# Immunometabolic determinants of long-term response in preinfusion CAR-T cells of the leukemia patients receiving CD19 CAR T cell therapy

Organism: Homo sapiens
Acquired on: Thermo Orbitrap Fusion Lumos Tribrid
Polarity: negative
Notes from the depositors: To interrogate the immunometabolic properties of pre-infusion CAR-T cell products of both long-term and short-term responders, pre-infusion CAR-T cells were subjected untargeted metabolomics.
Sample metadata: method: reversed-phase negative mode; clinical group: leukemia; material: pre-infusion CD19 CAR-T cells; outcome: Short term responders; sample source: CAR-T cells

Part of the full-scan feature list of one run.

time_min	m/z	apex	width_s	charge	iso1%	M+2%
11.97	258.9817	5.5e4	3	-	-	-
11.97	166.9937	5.3e4	4	-	-	-
11.97	234.9840	4.7e4	5	-	-	-
11.98	142.9291	6.1e4	6	-	-	-
11.98	171.0080	5.9e4	7	-	-	-
11.98	198.9842	5.9e4	6	-	-	-
11.98	345.0167	5.8e4	6	-	-	-
11.98	379.0204	5.6e4	4	-	-	-
11.98	479.0343	5.5e4	6	-	-	-
11.99	279.1638	2.8e5	3	-	-	-
11.99	579.0283	8.4e4	5	-	-	-
11.99	711.0276	7.8e4	6	-	-	-
11.99	549.0010	7.4e4	2	-	-	-
11.99	516.9941	7.0e4	3	-	-	-
11.99	679.0225	5.7e4	4	-	-	-
11.99	506.9903	5.2e4	5	-	-	-
12.00	248.9734	2.5e5	9	-	-	-
12.00	619.0219	7.2e4	6	-	-	-
12.00	651.0278	7.1e4	5	-	-	-
12.00	541.0315	6.4e4	2	-	-	-
12.00	132.9913	4.9e4	5	-	-	-
12.00	633.0378	4.5e4	4	-	-	-
12.01	367.9069	6.4e4	7	-	-	-
12.02	299.9196	1.1e5	7	-	-	-
12.02	464.8791	9.1e4	3	-	-	-
12.02	133.9239	6.9e4	8	-	-	-
12.03	396.8918	2.6e5	3	-	-	-
12.03	328.9043	2.6e5	3	-	-	-
12.03	294.9537	1.4e5	2	-	-	-
12.03	330.8997	1.1e5	3	-	-	-
12.03	262.9120	6.2e4	4	-	-	-
12.03	500.2789	4.9e4	9	-	-	-
12.04	226.9662	3.5e5	3	-	-	-
12.04	130.9838	3.2e5	4	1	12	15
12.04	163.8978	1.8e5	10	-	-	-
12.04	260.9165	1.8e5	5	-	-	-
12.04	310.9315	1.6e5	3	-	-	-
12.04	378.9191	1.1e5	3	-	-	-
12.04	526.8499	9.7e4	2	-	-	-
12.04	130.9367	8.4e4	5	-	-	-
12.04	101.9416	8.1e4	5	-	-	-
12.04	147.9472	7.2e4	5	-	-	-
12.04	374.8973	7.1e4	2	-	-	-
12.05	390.8747	2.8e5	3	-	-	-
12.05	148.9191	2.7e5	5	-	-	-
12.05	342.8554	2.6e5	3	-	-	-
12.05	119.9077	1.9e5	9	-	-	-
12.05	102.9337	1.9e5	5	-	-	-
12.05	308.9060	1.6e5	3	-	-	-
12.05	458.8624	1.6e5	4	-	-	-
12.05	272.9593	1.1e5	2	-	-	-
12.05	418.8951	1.0e5	2	-	-	-
12.05	165.8946	7.1e4	9	-	-	-
12.05	193.9269	6.9e4	5	-	-	-
12.05	504.8560	6.4e4	2	-	-	-
12.05	136.8948	6.3e4	6	-	-	-
12.05	121.9048	6.1e4	9	-	-	-
12.05	148.9393	5.3e4	4	-	-	-
12.05	149.9370	4.5e4	4	-	-	-
12.06	324.8826	2.9e5	3	-	-	-
12.06	340.8599	2.8e5	3	-	-	-
12.06	372.9020	2.0e5	3	-	-	-
12.06	452.8454	2.0e5	3	-	-	-
12.06	178.9493	1.6e5	3	-	-	-
12.06	434.8722	1.6e5	3	-	-	-
12.06	189.9320	1.4e5	4	-	-	-
12.06	520.8327	1.4e5	3	-	-	-
12.06	191.9468	1.3e5	4	-	-	-
12.06	118.9664	1.3e5	3	-	-	-
12.06	320.8869	1.2e5	4	-	-	-
12.06	440.8894	1.2e5	3	-	-	-
12.06	470.8178	1.2e5	3	-	-	-
12.06	177.9035	1.1e5	5	-	-	-
12.06	454.8409	1.0e5	3	-	-	-
12.06	392.8704	1.0e5	3	-	-	-
12.06	356.9245	9.2e4	2	-	-	-
12.06	436.8679	9.0e4	2	-	-	-
12.06	344.8517	8.7e4	3	-	-	-
12.06	502.8598	8.6e4	3	-	-	-
12.06	104.9291	8.1e4	5	-	-	-
12.06	538.8052	8.0e4	3	-	-	-
12.06	319.8899	7.4e4	3	-	-	-
12.06	540.8008	7.2e4	3	-	-	-
12.06	588.8204	7.0e4	3	-	-	-
12.06	522.8284	6.9e4	3	-	-	-
12.06	145.9420	6.9e4	5	-	-	-
12.06	472.8136	6.8e4	3	-	-	-
12.06	570.8475	6.6e4	2	-	-	-
12.06	361.8904	6.0e4	4	-	-	-
12.06	276.8813	5.4e4	3	-	-	-
12.06	337.8628	5.3e4	3	-	-	-
12.06	590.8160	5.3e4	3	-	-	-
12.06	332.8271	5.1e4	3	-	-	-
12.06	768.5545	5.0e4	7	-	-	-
12.06	438.8639	4.9e4	2	-	-	-
12.06	427.1113	4.9e4	3	-	-	-
12.06	196.9235	4.7e4	5	-	-	-
12.06	278.8974	4.6e4	3	-	-	-
12.06	480.3101	4.6e4	3	-	-	-
12.07	828.5766	2.7e5	7	1	46	-
